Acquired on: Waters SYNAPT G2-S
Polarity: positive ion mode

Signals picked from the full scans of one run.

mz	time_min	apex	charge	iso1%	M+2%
200.973	0.38	3.2e3	-	-	-
141.010	0.38	3.1e3	-	-	-
299.292	0.38	3.0e3	-	-	-
408.315	0.38	2.9e3	-	-	-
339.197	0.38	2.9e3	-	-	-
95.085	0.38	2.8e3	-	-	-
383.020	0.38	2.7e3	-	-	-
311.165	0.38	2.6e3	-	-	-
392.259	0.38	2.6e3	-	-	-
167.993	0.38	2.5e3	-	-	-
246.861	0.38	2.5e3	-	-	-
177.089	0.38	2.5e3	-	-	-
255.091	0.38	2.4e3	-	-	-
352.319	0.38	2.4e3	-	-	-
421.022	0.38	2.2e3	-	-	-
83.085	0.38	2.2e3	-	-	-
111.117	0.38	2.2e3	-	-	-
337.075	0.38	2.1e3	-	-	-
345.001	0.38	2.1e3	-	-	-
349.345	0.38	2.1e3	-	-	-
170.154	0.38	2.0e3	-	-	-
317.282	0.38	2.0e3	-	-	-
114.091	0.38	2.0e3	-	-	-
321.675	0.38	1.9e3	-	-	-
135.055	0.38	1.9e3	-	-	-
590.423	0.38	1.9e3	-	-	-
81.070	0.38	1.9e3	-	-	-
341.065	0.38	1.9e3	-	-	-
552.248	0.38	1.9e3	-	-	-
385.017	0.38	1.9e3	-	-	-
128.107	0.38	1.8e3	-	-	-
156.138	0.38	1.8e3	-	-	-
397.266	0.38	1.8e3	-	-	-
91.054	0.38	1.8e3	-	-	-
407.046	0.38	1.7e3	-	-	-
634.448	0.38	1.6e3	-	-	-
337.180	0.38	1.6e3	-	-	-
142.122	0.38	1.6e3	-	-	-
141.983	0.38	1.5e3	-	-	-
419.312	0.38	1.3e3	-	-	-
188.647	0.40	5.4e4	2	25	-
340.351	0.40	5.0e4	1	17	-
303.303	0.40	2.6e4	1	30	-
366.371	0.40	1.4e4	1	28	-
180.659	0.40	1.0e4	-	-	-
97.969	0.40	8.8e3	-	-	-
323.224	0.40	8.0e3	-	-	-
226.216	0.40	5.1e3	-	-	-
271.262	0.40	4.3e3	-	-	-
189.664	0.40	4.2e3	-	-	-
212.200	0.40	4.0e3	-	-	-
376.287	0.40	3.7e3	-	-	-
296.293	0.40	3.4e3	-	-	-
135.117	0.40	3.2e3	-	-	-
149.132	0.40	3.1e3	-	-	-
428.234	0.40	2.9e3	-	-	-
163.148	0.40	2.9e3	-	-	-
380.221	0.40	2.8e3	-	-	-
97.101	0.40	2.8e3	-	-	-
236.091	0.40	2.8e3	-	-	-
352.191	0.40	2.8e3	-	-	-
123.117	0.40	2.8e3	-	-	-
301.288	0.40	2.5e3	-	-	-
371.714	0.40	2.0e3	-	-	-
335.099	0.40	2.0e3	-	-	-
190.165	0.40	1.9e3	-	-	-
463.300	0.40	1.9e3	-	-	-
191.179	0.40	1.9e3	-	-	-
344.349	0.40	1.8e3	-	-	-
262.177	0.40	1.8e3	-	-	-
341.045	0.40	1.7e3	-	-	-
365.103	0.40	1.7e3	-	-	-
251.236	0.40	1.7e3	-	-	-
93.070	0.40	1.6e3	-	-	-
124.965	0.40	1.6e3	-	-	-
399.248	0.40	1.6e3	-	-	-
205.195	0.40	1.6e3	-	-	-
223.205	0.40	1.4e3	-	-	-
137.133	0.40	1.4e3	-	-	-
85.101	0.40	1.3e3	-	-	-
193.930	0.40	1.2e3	-	-	-
663.449	0.41	1.4e4	1	48	17
685.430	0.41	8.9e3	1	48	-
321.241	0.41	2.7e3	-	-	-
109.101	0.41	2.5e3	-	-	-
196.001	0.41	2.1e3	-	-	-
177.163	0.41	2.1e3	-	-	-
342.237	0.41	1.9e3	-	-	-
233.226	0.41	1.6e3	-	-	-
107.086	0.41	1.6e3	-	-	-
399.323	0.41	1.3e3	-	-	-
607.386	0.43	3.3e3	1	50	-
266.172	0.43	1.4e3	-	-	-
115.964	0.43	1.0e3	-	-	-
368.386	0.45	3.3e3	-	-	-
165.991	0.45	1.4e3	-	-	-
154.975	0.45	1.3e3	-	-	-
701.404	0.47	6.1e3	1	47	-
381.273	0.47	1.4e3	-	-	-
386.396	0.47	1.3e3	-	-	-
717.558	0.47	1.1e3	-	-	-
640.583	0.47	1.0e3	-	-	-
412.399	0.47	1.0e3	-	-	-
146.980	0.47	8.9e2	-	-	-
251.181	0.48	1.6e3	-	-	-
369.385	0.48	1.5e3	-	-	-
429.086	0.48	1.4e3	-	-	-
232.075	0.48	1.2e3	-	-	-
384.239	0.48	1.1e3	-	-	-
187.148	0.48	1.0e3	-	-	-
432.223	0.52	1.3e3	-	-	-
423.320	0.52	1.1e3	-	-	-
469.350	0.52	1.1e3	-	-	-
605.355	0.52	8.8e2	-	-	-
458.272	0.54	2.1e3	-	-	-
761.564	0.54	1.5e3	-	-	-
327.230	0.54	1.1e3	-	-	-
524.471	0.54	1.0e3	-	-	-
430.241	0.54	9.9e2	-	-	-
327.224	0.55	1.5e3	-	-	-
705.504	0.55	1.3e3	-	-	-
140.916	0.55	1.3e3	-	-	-
579.528	0.55	1.2e3	-	-	-
575.500	0.55	1.1e3	-	-	-
341.192	0.55	1.0e3	-	-	-
719.522	0.55	8.3e2	-	-	-
591.490	0.57	1.3e3	-	-	-
137.082	0.57	8.5e2	-	-	-
675.508	0.59	1.2e3	-	-	-
470.328	0.59	1.1e3	-	-	-
193.158	0.59	9.6e2	-	-	-
258.942	0.59	8.9e2	-	-	-
563.498	0.60	1.2e3	-	-	-
577.478	0.60	1.0e3	-	-	-
213.111	0.60	1.0e3	-	-	-
172.094	0.60	9.1e2	-	-	-
112.967	0.60	8.3e2	-	-	-
252.157	0.62	1.1e3	-	-	-
239.090	0.62	1.0e3	-	-	-
441.325	0.62	1.0e3	-	-	-
493.346	0.62	9.4e2	-	-	-
230.143	0.62	9.1e2	-	-	-
209.191	0.62	8.1e2	-	-	-
535.327	0.64	9.0e2	-	-	-
677.478	0.64	8.1e2	-	-	-
265.143	0.67	1.1e3	-	-	-
393.158	0.67	1.1e3	-	-	-
170.945	0.67	9.9e2	-	-	-
146.997	0.69	1.2e3	-	-	-
665.399	0.69	9.3e2	-	-	-
118.921	0.69	8.4e2	-	-	-
115.958	0.71	1.2e3	-	-	-
427.304	0.71	1.0e3	-	-	-
244.914	0.71	8.8e2	-	-	-
731.575	0.72	1.1e3	-	-	-
320.898	0.72	9.1e2	-	-	-
90.977	0.72	8.7e2	-	-	-
393.204	0.72	8.1e2	-	-	-
250.910	0.74	9.0e2	-	-	-
507.254	0.74	8.5e2	-	-	-
419.314	0.74	8.3e2	-	-	-
157.045	0.74	6.8e2	-	-	-
302.892	0.76	8.1e2	-	-	-
230.910	0.78	7.6e2	-	-	-
195.121	0.78	7.4e2	-	-	-
223.205	0.78	7.2e2	-	-	-
150.027	0.78	6.8e2	-	-	-
245.225	0.79	8.7e2	-	-	-
829.661	0.79	8.7e2	-	-	-
550.487	0.79	6.6e2	-	-	-
521.452	0.83	8.4e2	-	-	-
314.341	0.88	8.7e2	-	-	-
